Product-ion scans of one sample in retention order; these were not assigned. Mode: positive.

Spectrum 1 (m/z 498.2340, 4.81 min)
mz,intensity
112.1137,100
203.0249,65
249.1754,48
273.1068,44
283.0752,47
305.1672,86
390.3243,43
419.1024,67
422.1848,49
423.1574,44
441.2276,77
466.1732,51
469.2604,75
498.2305,57

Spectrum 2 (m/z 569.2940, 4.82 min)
mz,intensity
86.0989,70
149.0223,62
244.0593,60
248.2063,85
285.0651,55
291.1155,55
306.1064,67
314.1576,70
314.2220,72
320.0872,83
359.1227,75
500.5814,100
525.2620,70
537.3057,87

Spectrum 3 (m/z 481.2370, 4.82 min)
mz,intensity
140.0757,14
149.0257,18
200.1349,11
207.0683,11
211.1176,16
264.2430,15
265.1118,16
326.1120,10
368.1667,12
400.1342,12
408.1079,12
420.2810,10
464.2294,12
481.2337,100

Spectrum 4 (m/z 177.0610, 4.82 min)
mz,intensity
77.0397,50
79.0615,21
91.0541,100
93.0717,16
105.0685,38
105.0756,42
117.0615,17
118.0635,24
131.0834,29
144.0931,18
149.0583,16
149.0659,22
171.0762,15
177.0608,39

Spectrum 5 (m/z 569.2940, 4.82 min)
mz,intensity
139.0910,42
207.0638,61
228.2022,43
233.9672,76
251.0252,92
293.1908,43
305.0999,100
308.2043,47
361.8196,74
377.9979,48
409.1259,43
419.2634,49
501.2712,71
533.2427,85

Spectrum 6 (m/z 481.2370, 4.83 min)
mz,intensity
100.0772,14
114.0972,18
265.1084,15
266.1058,15
272.1799,13
292.0155,16
315.1461,15
319.1810,14
405.0996,15
418.1971,13
431.1999,15
436.1521,15
463.2259,19
481.2429,100

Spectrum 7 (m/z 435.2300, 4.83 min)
mz,intensity
129.0803,44
149.0233,34
181.0686,39
206.1102,33
207.0687,69
229.0500,42
233.1620,53
255.0646,100
255.0784,53
261.0855,31
263.0385,36
283.9538,54
418.0916,31
418.2463,40

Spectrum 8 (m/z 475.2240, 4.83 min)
mz,intensity
149.0246,72
150.0920,50
152.0792,70
256.1190,52
297.0980,57
303.0521,61
305.1546,95
357.1986,79
384.1108,56
417.1247,61
457.1494,100
457.1851,65
458.1580,96
459.2372,51

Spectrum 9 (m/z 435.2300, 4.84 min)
mz,intensity
127.0748,34
151.0503,29
181.0592,21
183.0883,31
203.0643,21
204.9843,39
207.0652,33
225.0853,24
235.1273,30
255.0639,100
283.0567,23
394.1648,22
403.1970,21
418.2557,26

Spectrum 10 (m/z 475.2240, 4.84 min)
mz,intensity
123.0873,44
174.1542,77
208.1527,73
208.1640,56
214.1413,48
218.1312,65
236.1365,41
304.2126,53
326.2181,100
377.1826,43
394.1427,50
445.0928,43
457.1490,99
458.3017,43

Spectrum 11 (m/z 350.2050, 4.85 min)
mz,intensity
145.0528,49
145.1000,46
160.0835,78
163.1181,48
167.0779,42
205.0522,42
205.9937,45
223.1459,70
243.1983,46
250.1839,45
293.1393,39
309.1325,59
333.1668,100
333.1783,52

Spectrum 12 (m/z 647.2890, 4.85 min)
mz,intensity
112.0834,5
207.0660,5
278.1414,10
301.1043,8
305.0977,95
305.1464,6
306.1067,7
365.1977,100
366.1931,12
433.2761,5
446.7321,7
476.6754,7
594.2822,5
647.2925,9

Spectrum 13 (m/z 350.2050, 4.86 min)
mz,intensity
112.1093,100
114.0880,77
127.0798,71
160.0802,71
161.0926,45
196.1734,54
217.1614,54
223.1553,71
237.1202,79
251.1336,60
268.1787,66
309.1283,53
333.1713,57
350.2079,51

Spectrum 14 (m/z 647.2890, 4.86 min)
mz,intensity
208.0720,26
259.1206,26
305.0963,77
305.1120,55
306.1154,29
365.1848,100
365.2050,98
366.2007,39
407.1406,42
502.1699,23
513.2836,21
537.5928,31
567.7582,43
647.2950,99

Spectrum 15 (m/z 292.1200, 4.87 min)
mz,intensity
129.0638,37
129.0700,32
133.1082,35
134.0814,43
134.0966,38
151.0863,38
161.0863,47
192.1413,53
192.1716,34
201.0514,38
210.1494,100
210.1907,46
211.1469,55
246.1882,33

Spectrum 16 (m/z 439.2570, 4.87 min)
mz,intensity
238.2178,34
256.2282,100
257.2263,11
377.1987,5
421.2853,7

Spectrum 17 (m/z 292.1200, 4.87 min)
mz,intensity
107.0900,19
110.0620,29
112.1163,18
122.1003,18
129.0614,38
129.0722,38
159.1155,25
180.1108,16
192.1725,22
193.1376,19
210.1507,50
210.1590,26
211.1455,100
274.1489,25

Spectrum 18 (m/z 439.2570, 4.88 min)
mz,intensity
114.0876,5
114.0978,8
130.0688,7
182.1579,8
207.0671,6
238.2178,24
239.2196,9
256.2284,100
257.2266,6
281.1099,7
294.1946,11
358.1585,5
370.0698,6
391.2321,6

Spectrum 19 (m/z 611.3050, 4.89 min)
mz,intensity
221.1286,100
264.1975,52
265.1127,44
304.1593,64
305.2221,52
307.1513,52
323.2416,52
327.1505,38
450.1065,39
493.0272,57
525.2872,38
530.1744,38
530.2286,62
593.2239,41

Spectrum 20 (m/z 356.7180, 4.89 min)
mz,intensity
84.0554,24
100.1143,29
114.0898,47
114.0959,79
149.1259,18
153.1353,21
171.1631,16
182.1525,23
196.1701,16
210.1461,15
226.1947,21
258.1039,27
275.1022,100
275.1406,19

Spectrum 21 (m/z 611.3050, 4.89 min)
mz,intensity
113.0533,51
149.1083,100
156.0861,69
207.0728,69
209.1240,56
369.1934,87
393.6689,52
402.1201,66
482.3500,61
488.2993,84
503.6818,71
549.7581,52
552.4283,53
594.3104,66

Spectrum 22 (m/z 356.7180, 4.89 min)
mz,intensity
97.0705,17
112.1118,20
114.0915,69
114.0992,14
148.1241,41
196.1724,21
210.1535,18
213.1947,13
228.1657,14
275.1044,100
276.1258,19
317.1360,24
323.2328,15
339.2151,13

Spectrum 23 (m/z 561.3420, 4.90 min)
mz,intensity
81.0722,60
112.1133,52
133.0917,51
179.0433,51
287.1523,51
288.1321,55
307.1613,57
330.0938,55
400.6776,100
424.1963,75
439.6910,55
482.2099,58
543.2708,49
544.2619,61

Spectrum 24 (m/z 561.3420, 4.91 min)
mz,intensity
87.0461,33
114.0913,56
133.0836,53
147.0308,44
147.0671,36
253.1718,42
265.1122,41
301.0874,48
427.0641,31
443.3021,42
485.1462,61
530.2281,33
547.3660,33
551.8367,100

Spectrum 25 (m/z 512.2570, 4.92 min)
mz,intensity
112.0550,40
207.0729,32
260.1514,29
283.2063,34
354.2635,39
355.1287,35
363.1572,32
388.1627,30
398.2434,32
407.2421,37
455.1219,30
455.2206,100
477.2275,46
495.3016,30

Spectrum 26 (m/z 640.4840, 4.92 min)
mz,intensity
226.1669,41
258.1412,53
286.1815,76
376.1020,49
409.2220,60
462.1963,50
471.2003,43
505.1789,44
527.4199,47
569.4067,72
602.2952,100
619.2936,90
623.1946,43
623.3190,48

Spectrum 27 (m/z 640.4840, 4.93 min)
mz,intensity
120.0943,45
174.1484,69
288.2044,52
289.1502,52
317.1775,59
400.1132,46
504.1750,53
509.4212,78
517.3470,89
559.7505,100
563.1553,43
619.4153,81
622.3572,43
623.3707,49

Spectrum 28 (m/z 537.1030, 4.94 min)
mz,intensity
106.0696,12
130.0887,14
137.0560,13
140.0642,17
149.0258,18
207.0592,18
207.0672,13
229.0452,23
229.0573,31
233.0705,14
421.1128,100
508.7462,13
519.1083,27
519.1744,11

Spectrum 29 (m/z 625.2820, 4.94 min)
mz,intensity
114.0912,46
132.0741,67
357.1459,52
387.4312,53
412.2293,53
428.8013,62
432.1917,100
478.2141,47
497.2460,84
507.4118,65
547.3827,62
567.2991,51
607.0982,51
608.2972,51

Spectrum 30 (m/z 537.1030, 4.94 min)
mz,intensity
207.0742,37
226.0136,23
229.0515,72
257.0925,16
265.1062,49
284.0792,16
395.1198,18
416.0998,19
421.1108,100
422.1154,30
447.1208,25
491.3262,21
519.1185,20
520.2608,17

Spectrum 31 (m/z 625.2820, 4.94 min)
mz,intensity
216.1468,79
255.1537,66
289.1704,84
307.1030,82
358.7008,68
385.2939,100
389.8171,72
510.1687,81
563.2563,62
567.3121,59
581.3683,70
607.3680,59
608.2564,94
608.2958,68

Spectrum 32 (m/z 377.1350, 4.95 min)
mz,intensity
100.1151,18
112.1094,14
114.0928,21
128.0561,17
149.0211,61
149.0278,56
162.1290,18
166.1183,16
190.1268,21
190.1634,15
207.0667,100
280.1087,15
296.1373,24
337.1872,15

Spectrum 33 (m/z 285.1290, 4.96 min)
mz,intensity
93.0695,47
119.0152,25
121.0652,25
133.0625,23
139.0809,19
143.1163,16
185.1087,16
188.0580,25
203.0868,100
204.1368,37
240.0969,26
254.2131,18
271.2077,17
285.1259,27

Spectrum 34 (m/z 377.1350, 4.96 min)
mz,intensity
100.1110,16
113.0910,17
114.0929,50
149.0222,69
149.0304,28
160.1305,27
207.0679,100
247.1741,17
255.0766,19
278.1046,15
278.1747,15
289.1463,16
316.2106,23
360.2574,20

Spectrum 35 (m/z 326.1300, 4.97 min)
mz,intensity
114.0935,85
129.0035,41
134.1034,50
138.1301,50
141.0932,53
155.0707,97
190.1785,39
239.0931,59
243.1718,39
244.0801,39
244.1099,100
285.1035,61
285.1189,55
312.2823,39

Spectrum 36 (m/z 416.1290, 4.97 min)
mz,intensity
149.0229,45
167.0328,5
207.0653,100
208.0670,8
265.1091,44
266.1107,6
381.1183,9

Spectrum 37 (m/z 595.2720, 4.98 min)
mz,intensity
143.1233,37
167.0390,33
177.1010,30
257.1742,39
307.1553,55
378.1118,49
400.2108,44
457.0967,100
461.9509,32
476.1933,30
523.3828,43
559.4489,46
577.2416,58
577.8601,40

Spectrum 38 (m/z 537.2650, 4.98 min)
mz,intensity
105.0405,38
140.0693,29
179.0340,40
207.0642,100
225.1448,29
229.0446,67
261.0884,24
265.1057,71
267.1285,45
339.2325,40
365.1341,32
426.2309,47
519.3195,31
520.1985,28

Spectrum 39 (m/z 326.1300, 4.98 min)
mz,intensity
106.0669,27
114.0934,100
125.0982,31
126.1349,22
134.1242,24
147.0875,22
155.1325,55
159.0859,52
172.9824,34
187.1873,25
197.0807,24
226.0847,23
244.0681,33
244.0951,29

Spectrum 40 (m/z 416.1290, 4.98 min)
mz,intensity
149.0241,59
207.0658,100
208.0677,18
247.0999,7
255.0722,8
265.1024,21
265.1133,18
265.1286,6
266.1170,5
381.1207,14

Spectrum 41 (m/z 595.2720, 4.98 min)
mz,intensity
179.0350,56
244.1324,52
265.1079,84
273.0854,90
321.7055,48
341.1497,58
421.2958,67
428.9723,67
488.9663,49
520.6830,62
535.2305,59
563.9967,100
567.3109,67
577.2807,78

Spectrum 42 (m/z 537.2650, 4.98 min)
mz,intensity
148.0505,38
192.1709,48
202.1292,42
207.0627,57
207.0735,73
229.0513,55
265.1154,45
368.2218,36
410.3294,100
415.2376,53
421.1235,68
433.1743,46
436.3358,38
460.2671,42

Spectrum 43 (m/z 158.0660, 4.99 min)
mz,intensity
91.0556,68
91.0594,100
115.0553,97
116.0601,90
116.0671,67
127.0553,40
128.0575,33
128.0653,32
129.0649,38
129.0700,85
130.0636,36
130.0698,28
142.0602,28
143.0772,81

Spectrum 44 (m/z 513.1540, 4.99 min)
mz,intensity
114.0901,26
139.0778,52
174.1548,50
179.1111,100
215.1547,25
229.0775,24
274.1542,31
281.1522,22
350.0771,36
365.1544,85
431.1531,28
455.2028,35
455.2291,49
466.7772,28

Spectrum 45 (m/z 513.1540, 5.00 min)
mz,intensity
139.0809,73
139.0891,48
141.0565,48
225.1200,35
243.1268,49
300.2580,59
309.1800,34
321.1371,100
365.0644,44
365.1566,36
423.6552,34
478.2034,36
495.2561,43
496.3134,34

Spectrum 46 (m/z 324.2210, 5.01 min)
mz,intensity
83.0893,21
99.0176,18
112.1105,20
144.1030,23
165.1001,15
192.0527,19
206.1530,70
210.1468,15
224.1698,25
242.1172,50
306.2415,100
306.2551,60
307.2518,42
324.2182,19

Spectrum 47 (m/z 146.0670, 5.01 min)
mz,intensity
77.0411,10
91.0566,8
103.0471,13
104.0640,8
115.0525,5
116.0619,8
119.0858,10
130.0662,100
131.0697,36
131.0778,31
132.0732,4
144.0855,5

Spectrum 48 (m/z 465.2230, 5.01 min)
mz,intensity
149.0199,47
154.1351,35
184.1030,37
207.0665,100
251.0886,39
265.1189,41
319.1830,29
339.1901,38
383.1420,32
387.1698,42
403.1342,46
408.1851,35
418.1279,29
448.2144,48

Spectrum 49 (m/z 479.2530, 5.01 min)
mz,intensity
149.0267,89
204.9950,35
207.0623,84
207.0744,43
252.1593,30
265.1019,29
279.2278,27
291.1552,29
305.0983,100
408.2885,38
408.7856,35
421.1051,34
422.1264,31
449.1324,29

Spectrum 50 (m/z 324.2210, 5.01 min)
mz,intensity
98.1062,18
126.1262,23
126.1334,23
159.1246,18
206.1499,47
206.1589,49
224.1677,46
242.0912,22
242.1187,36
243.1199,18
306.2399,100
306.2527,37
306.2693,22
307.2471,31

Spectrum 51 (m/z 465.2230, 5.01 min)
mz,intensity
112.1165,52
149.0234,100
167.0419,49
193.0465,61
206.1182,51
207.0621,53
207.0697,60
208.1504,51
209.1729,63
216.0918,46
246.1167,49
247.0677,94
251.0898,44
265.1104,83

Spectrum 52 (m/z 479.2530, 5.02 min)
mz,intensity
81.0743,35
188.1452,47
207.0626,92
210.1539,92
252.1295,31
265.0976,32
265.1099,44
265.1410,33
295.2116,69
305.0980,100
364.2216,71
383.2299,37
408.2865,32
436.2010,37

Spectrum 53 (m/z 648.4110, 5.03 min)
mz,intensity
230.0504,61
237.1251,79
265.1877,88
365.1839,55
365.1986,90
365.2118,74
457.1490,63
483.1410,96
504.3521,69
525.3707,57
544.2375,100
597.3241,84
612.8573,58
640.9495,68

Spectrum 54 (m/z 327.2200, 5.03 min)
mz,intensity
100.0444,9
112.1083,17
114.0877,29
114.0936,49
123.0483,8
125.0946,10
149.0233,11
170.0483,14
185.1028,14
204.9804,100
213.1980,13
225.1029,10
230.2232,12
309.1562,8

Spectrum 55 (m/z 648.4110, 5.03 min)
mz,intensity
149.0239,24
207.0669,26
251.1470,42
306.1996,26
307.1525,69
367.0700,100
367.0862,28
368.0827,31
377.0329,30
456.6667,34
458.1603,37
479.2976,29
488.1994,48
630.4429,30

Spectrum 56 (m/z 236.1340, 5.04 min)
mz,intensity
104.9678,5
106.0641,6
123.0660,9
131.0747,5
146.0976,25
163.0990,9
163.1102,5
178.1236,100
178.1365,19
179.1301,6
218.1537,5

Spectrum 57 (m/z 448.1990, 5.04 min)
mz,intensity
105.0706,63
149.0245,85
197.1272,47
207.0643,82
225.0748,36
225.1426,35
229.0995,54
231.1517,61
263.0306,41
302.0926,78
303.1538,35
367.1806,35
442.8907,36
448.2006,100

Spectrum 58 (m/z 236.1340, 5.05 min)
mz,intensity
105.0673,6
123.0705,9
140.0605,4
146.0963,36
163.0995,12
178.1242,100
179.1251,13
179.1319,4

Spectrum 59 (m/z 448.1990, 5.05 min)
mz,intensity
149.0252,44
153.0917,47
166.1100,67
170.1174,43
181.1177,42
207.0643,42
227.1683,46
240.0745,44
260.9921,84
265.1406,42
287.1714,46
367.1843,65
407.2202,91
430.3280,100

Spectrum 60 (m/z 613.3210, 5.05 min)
mz,intensity
149.0241,38
190.1293,30
207.0670,43
222.0420,55
331.1432,25
341.1418,34
404.1991,30
457.0498,28
515.1365,42
582.2808,46
591.4182,100
595.3199,35
596.2845,26
605.2269,24

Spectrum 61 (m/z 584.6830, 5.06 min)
mz,intensity
204.9780,11
206.0257,20
207.0696,27
235.0409,11
263.0229,12
264.0607,46
264.0724,20
265.1059,27
265.1193,8
278.0775,8
302.0893,100
303.0835,13
303.0970,21
443.1454,14

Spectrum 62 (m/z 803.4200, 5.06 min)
mz,intensity
207.0671,2
366.2640,1
381.1153,1
406.1650,2
493.2242,2
498.0466,1
522.1642,1
530.7873,1
559.2050,1
599.8700,2
648.1951,1
730.3466,2
797.9872,1
803.4243,100

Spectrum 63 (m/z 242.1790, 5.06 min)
mz,intensity
79.9890,17
79.9950,12
85.0172,4
93.0714,4
93.9887,100
105.0439,7
112.1124,9
117.0614,4
132.0247,4
135.1143,4
135.1260,5
149.0238,5
173.0693,4
200.1267,5

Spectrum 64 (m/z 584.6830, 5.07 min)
mz,intensity
149.0273,11
167.9891,6
204.9826,10
206.0206,8
207.0608,11
235.0510,9
264.0643,30
265.1035,6
265.1145,10
281.0400,12
302.0916,100
363.1579,6
443.1514,6
496.1736,10

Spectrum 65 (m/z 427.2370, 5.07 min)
mz,intensity
103.0583,56
112.1147,82
149.0204,98
209.0815,66
242.1389,54
242.2357,57
243.1785,52
253.0761,60
267.8819,54
315.1939,68
329.1652,61
345.1777,51
346.1691,100
385.1666,54

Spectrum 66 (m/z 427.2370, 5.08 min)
mz,intensity
83.0709,24
112.1132,23
116.1118,58
147.1303,32
195.1375,35
197.0804,31
210.1499,22
215.1183,43
234.0748,27
249.1497,26
257.1769,29
263.9753,34
297.1001,25
427.2322,100

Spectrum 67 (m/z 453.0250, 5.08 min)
mz,intensity
114.0899,87
144.1069,50
149.0245,100
174.1534,80
206.0456,73
207.0631,90
268.7249,65
296.0318,45
321.0908,50
326.2950,49
366.0957,66
366.2225,66
371.2296,54
436.1783,52

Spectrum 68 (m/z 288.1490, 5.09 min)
mz,intensity
79.0593,8
83.0860,14
83.0911,8
103.0415,6
126.0950,9
131.0412,9
146.0890,6
148.1141,21
157.0535,5
170.1183,27
170.1256,9
206.1546,100
207.1546,7
207.1654,11

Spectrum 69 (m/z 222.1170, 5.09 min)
mz,intensity
80.0489,49
93.9885,33
95.9727,33
105.0694,46
106.0699,40
120.0808,36
124.0756,31
130.0715,31
131.0734,30
132.0802,100
133.0931,39
134.1007,38
148.1159,53
207.1044,88

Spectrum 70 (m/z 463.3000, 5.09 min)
mz,intensity
114.0922,35
149.0276,100
207.0683,42
210.1550,91
247.0571,34
249.0392,47
294.1048,38
317.2179,35
341.2511,33
382.1253,31
391.3062,31
438.2016,40
446.1944,47
446.2323,29

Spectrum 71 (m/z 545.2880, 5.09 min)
mz,intensity
112.1099,72
114.0900,57
185.1297,75
207.0654,56
265.1008,56
267.1567,61
293.0661,61
330.0878,56
361.1923,55
391.1194,52
466.1870,73
473.2404,100
486.2633,53
487.2076,64

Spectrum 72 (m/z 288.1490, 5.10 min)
mz,intensity
83.0861,27
87.0453,20
92.0544,13
105.0701,21
148.1084,45
148.1171,33
160.1050,19
170.1170,31
192.0439,13
206.1554,100
206.1674,51
207.1557,31
213.2029,19
218.0845,14

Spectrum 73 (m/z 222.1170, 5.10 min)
mz,intensity
79.9918,13
103.0519,13
117.0550,21
122.0599,20
132.0733,14
132.0799,26
132.0902,18
133.0871,27
134.0959,44
145.1024,22
156.0813,14
160.9895,12
204.1360,12
207.1052,100

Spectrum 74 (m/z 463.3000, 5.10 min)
mz,intensity
83.0774,45
114.0889,73
114.0955,100
149.0284,56
162.1358,44
196.1695,55
207.0593,70
251.0968,84
251.1076,49
285.2618,56
381.0346,53
403.1795,47
446.1974,63
460.8136,60

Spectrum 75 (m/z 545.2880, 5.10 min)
mz,intensity
113.0658,22
178.0922,8
207.0625,19
217.0889,8
304.2452,8
311.1266,10
321.0398,9
346.7231,8
365.1929,10
411.1716,13
422.7761,10
440.1085,8
528.3110,8
545.2849,100

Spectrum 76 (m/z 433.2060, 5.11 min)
mz,intensity
112.1116,15
114.0923,25
183.0798,11
188.0773,13
206.0809,12
206.0905,15
207.0683,15
220.0806,11
304.7726,11
334.7283,16
345.7204,15
361.3073,13
375.2039,13
433.2096,100

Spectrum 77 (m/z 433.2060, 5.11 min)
mz,intensity
114.0896,27
114.0961,17
143.0792,14
149.0262,38
161.0242,16
189.0631,15
204.9888,13
207.0655,23
219.0695,23
304.7697,16
342.1028,13
343.3193,14
379.3034,13
433.2017,100

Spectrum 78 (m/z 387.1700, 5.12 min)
mz,intensity
149.0220,100
196.1704,50
204.9789,72
216.1684,65
226.1124,51
245.1015,74
248.0995,74
249.1555,95
271.1230,53
289.1277,77
306.1818,56
320.0161,69
369.1802,83
370.2364,60

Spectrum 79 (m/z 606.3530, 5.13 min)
mz,intensity
89.0618,86
143.1093,61
279.0034,72
281.1307,56
284.1920,58
311.0794,56
339.0349,72
352.1721,96
364.0432,64
384.2079,66
423.6511,100
522.3088,64
597.4142,55
606.3577,64

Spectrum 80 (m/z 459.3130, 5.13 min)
mz,intensity
114.0876,54
149.0246,67
156.1477,83
206.0508,81
207.0656,72
230.1626,76
233.9561,53
278.9956,100
357.0094,61
360.1786,78
370.1798,76
373.2792,59
436.2103,86
453.3613,65

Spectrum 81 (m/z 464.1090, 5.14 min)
mz,intensity
149.0245,100
167.0357,57
204.9791,86
204.9889,74
206.0224,49
207.0617,72
207.0733,60
229.0477,33
235.0445,35
236.0501,27
251.1011,28
265.1096,27
281.0328,29
363.0422,78

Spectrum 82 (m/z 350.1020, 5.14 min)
mz,intensity
100.1106,49
112.1151,41
114.0866,38
114.0929,74
149.0192,60
164.1153,44
204.9780,46
207.0652,36
220.9585,48
229.0678,100
230.0687,43
230.0797,49
231.0816,41
291.1495,37

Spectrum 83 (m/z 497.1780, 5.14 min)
mz,intensity
114.0930,16
149.0241,100
189.0571,21
190.0653,12
207.0647,90
207.0757,27
208.0677,22
208.0803,14
265.1081,96
265.1192,24
274.9837,12
301.0255,12
380.1853,12
480.2230,21

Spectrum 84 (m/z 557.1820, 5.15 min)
mz,intensity
149.0254,32
207.0655,83
207.1505,40
229.1209,28
239.0929,28
265.1105,28
270.1145,32
371.1563,43
409.1765,100
409.1941,96
411.3119,29
417.3360,54
429.1967,29
499.2617,97

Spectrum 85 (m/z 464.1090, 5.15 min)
mz,intensity
112.1138,12
114.0920,11
149.0240,63
204.9794,59
206.0238,52
207.0669,100
229.0530,25
235.0443,17
251.0904,13
265.1097,19
363.0297,13
363.0550,22
429.0427,25
429.0618,11

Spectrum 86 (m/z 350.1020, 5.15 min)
mz,intensity
112.1089,22
114.0923,40
149.0249,39
188.9934,27
204.9833,100
207.0717,35
219.9541,24
229.0665,28
230.0763,38
251.1550,20
268.1064,25
309.1299,24
310.1728,19
333.1610,27

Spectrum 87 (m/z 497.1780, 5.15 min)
mz,intensity
149.0222,39
189.0615,11
189.0730,16
203.1241,17
207.0669,100
207.0821,20
208.0659,20
265.1088,98
265.1279,15
266.1116,12
275.7225,13
341.2748,15
348.1908,10
437.1864,14

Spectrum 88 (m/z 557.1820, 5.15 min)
mz,intensity
89.0613,31
157.1182,51
206.0109,29
207.0643,100
278.1431,45
300.1362,64
316.1742,30
351.1467,33
395.3221,33
409.1990,32
411.1710,28
483.2320,50
499.2468,30
515.1836,41

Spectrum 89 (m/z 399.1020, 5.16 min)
mz,intensity
105.0335,6
129.0528,7
149.0247,100
150.0253,8
157.0472,10
157.0573,9
167.0351,29
189.0551,7
207.0652,82
208.0749,6
265.1108,14
322.1644,7
346.1734,7
357.1368,8

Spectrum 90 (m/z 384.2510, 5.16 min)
mz,intensity
112.1120,19
114.0918,100
115.0957,21
120.0829,21
121.1019,20
182.1508,23
200.1666,21
215.0363,29
223.1764,19
257.0884,19
302.1775,24
303.1042,37
303.1686,27
384.2459,32

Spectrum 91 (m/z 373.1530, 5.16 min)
mz,intensity
114.0922,27
134.0594,21
149.0267,50
161.1321,30
193.0918,22
196.1645,23
208.0771,20
217.1019,100
253.0887,20
274.1066,38
274.1425,45
292.0977,46
292.1562,41
295.1450,19

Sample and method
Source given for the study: cover crops
Preparation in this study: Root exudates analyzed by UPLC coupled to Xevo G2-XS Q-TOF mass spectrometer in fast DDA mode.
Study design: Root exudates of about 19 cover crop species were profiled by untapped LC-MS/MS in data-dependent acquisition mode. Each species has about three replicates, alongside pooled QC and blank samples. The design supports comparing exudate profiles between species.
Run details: material: root exudate
Project: CoverCrop RootExudates LCMS/MS DDA
Tags: cover crops
